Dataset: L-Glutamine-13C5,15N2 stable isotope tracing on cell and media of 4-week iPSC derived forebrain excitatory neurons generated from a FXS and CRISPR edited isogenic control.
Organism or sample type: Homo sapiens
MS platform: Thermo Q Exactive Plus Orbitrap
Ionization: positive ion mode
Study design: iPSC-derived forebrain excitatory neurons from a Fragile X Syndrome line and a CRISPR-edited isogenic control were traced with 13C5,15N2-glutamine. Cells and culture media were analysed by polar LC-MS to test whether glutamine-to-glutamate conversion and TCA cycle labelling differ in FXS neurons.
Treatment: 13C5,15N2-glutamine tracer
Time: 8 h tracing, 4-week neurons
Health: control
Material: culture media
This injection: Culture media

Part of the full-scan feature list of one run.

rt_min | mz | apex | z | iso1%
2.06 | 716.559 | 3.7e5 | - | -
2.06 | 358.222 | 3.7e5 | - | -
2.06 | 474.249 | 3.5e5 | - | -
2.06 | 239.164 | 3.5e5 | - | -
2.06 | 325.201 | 3.4e5 | - | -
2.06 | 362.217 | 3.3e5 | - | -
2.06 | 221.117 | 3.0e5 | - | -
2.06 | 253.143 | 2.7e5 | - | -
2.06 | 774.600 | 2.6e5 | - | -
2.06 | 332.207 | 2.5e5 | - | -
2.06 | 766.604 | 2.2e5 | - | -
2.06 | 283.190 | 2.2e5 | - | -
2.06 | 330.264 | 1.7e5 | - | -
2.06 | 752.522 | 1.5e5 | - | -
2.09 | 678.507 | 6.5e5 | - | -
2.09 | 123.117 | 5.7e5 | - | -
2.09 | 265.107 | 5.6e5 | - | -
2.09 | 81.618 | 5.4e5 | - | -
2.09 | 508.181 | 5.4e5 | - | -
2.09 | 125.096 | 5.1e5 | - | -
2.09 | 253.180 | 5.1e5 | - | -
2.09 | 295.190 | 5.1e5 | - | -
2.09 | 720.552 | 5.0e5 | - | -
2.09 | 729.590 | 4.9e5 | 1 | 57
2.09 | 249.112 | 4.7e5 | - | -
2.09 | 385.164 | 4.5e5 | - | -
2.09 | 147.065 | 4.0e5 | - | -
2.09 | 251.164 | 3.7e5 | - | -
2.09 | 334.186 | 3.6e5 | - | -
2.09 | 153.091 | 3.5e5 | - | -
2.09 | 840.644 | 3.3e5 | - | -
2.09 | 213.149 | 3.1e5 | - | -
2.09 | 132.081 | 2.9e5 | - | -
2.09 | 367.132 | 2.7e5 | - | -
2.09 | 221.154 | 2.5e5 | - | -
2.09 | 135.117 | 2.3e5 | - | -
2.09 | 297.242 | 2.0e5 | - | -
2.09 | 685.204 | 1.9e5 | - | -
2.09 | 84.732 | 1.9e5 | - | -
2.09 | 83.050 | 1.8e5 | - | -
2.11 | 738.580 | 6.4e5 | 1 | 49
2.11 | 281.102 | 6.4e5 | - | -
2.11 | 420.202 | 6.1e5 | - | -
2.11 | 274.165 | 5.7e5 | - | -
2.11 | 139.112 | 5.5e5 | - | -
2.11 | 141.091 | 5.4e5 | - | -
2.11 | 211.133 | 5.4e5 | - | -
2.11 | 99.044 | 4.8e5 | - | -
2.11 | 309.148 | 4.7e5 | - | -
2.11 | 283.154 | 4.6e5 | - | -
2.11 | 167.107 | 4.6e5 | - | -
2.11 | 181.122 | 4.1e5 | - | -
2.11 | 109.065 | 3.8e5 | - | -
2.11 | 458.234 | 3.6e5 | - | -
2.11 | 209.060 | 3.6e5 | - | -
2.11 | 117.055 | 3.4e5 | - | -
2.11 | 147.117 | 3.4e5 | - | -
2.11 | 360.238 | 3.3e5 | - | -
2.11 | 237.185 | 3.3e5 | - | -
2.11 | 237.148 | 3.3e5 | - | -
2.11 | 151.112 | 3.2e5 | - | -
2.11 | 282.228 | 3.0e5 | - | -
2.11 | 768.589 | 2.8e5 | - | -
2.11 | 133.101 | 2.7e5 | - | -
2.11 | 239.128 | 2.7e5 | - | -
2.11 | 193.122 | 2.7e5 | - | -
2.11 | 237.170 | 2.7e5 | - | -
2.11 | 183.138 | 2.6e5 | - | -
2.11 | 235.133 | 2.5e5 | - | -
2.11 | 211.169 | 2.4e5 | - | -
2.11 | 745.593 | 2.4e5 | - | -
2.11 | 197.154 | 2.3e5 | - | -
2.11 | 85.065 | 2.2e5 | - | -
2.11 | 185.117 | 2.0e5 | - | -
2.11 | 193.159 | 2.0e5 | - | -
2.11 | 111.044 | 2.0e5 | - | -
2.11 | 135.081 | 1.9e5 | - | -
2.13 | 300.217 | 6.8e5 | - | -
2.13 | 210.170 | 6.8e5 | - | -
2.13 | 320.207 | 6.7e5 | - | -
2.13 | 401.159 | 6.6e5 | - | -
2.13 | 71.051 | 5.5e5 | - | -
2.13 | 137.096 | 5.4e5 | - | -
2.13 | 372.217 | 4.9e5 | - | -
2.13 | 460.269 | 4.8e5 | - | -
2.13 | 209.117 | 4.5e5 | - | -
2.13 | 419.170 | 4.5e5 | - | -
2.13 | 290.196 | 4.3e5 | - | -
2.13 | 765.601 | 3.9e5 | - | -
2.13 | 304.212 | 3.5e5 | - | -
2.13 | 171.102 | 3.3e5 | - | -
2.13 | 488.343 | 3.2e5 | - | -
2.13 | 107.086 | 3.2e5 | - | -
2.13 | 464.229 | 3.0e5 | - | -
2.13 | 294.152 | 2.9e5 | - | -
2.13 | 445.233 | 2.9e5 | - | -
2.13 | 81.070 | 2.9e5 | - | -
2.13 | 314.196 | 2.8e5 | - | -
2.13 | 169.122 | 2.8e5 | - | -
2.13 | 444.317 | 2.7e5 | - | -
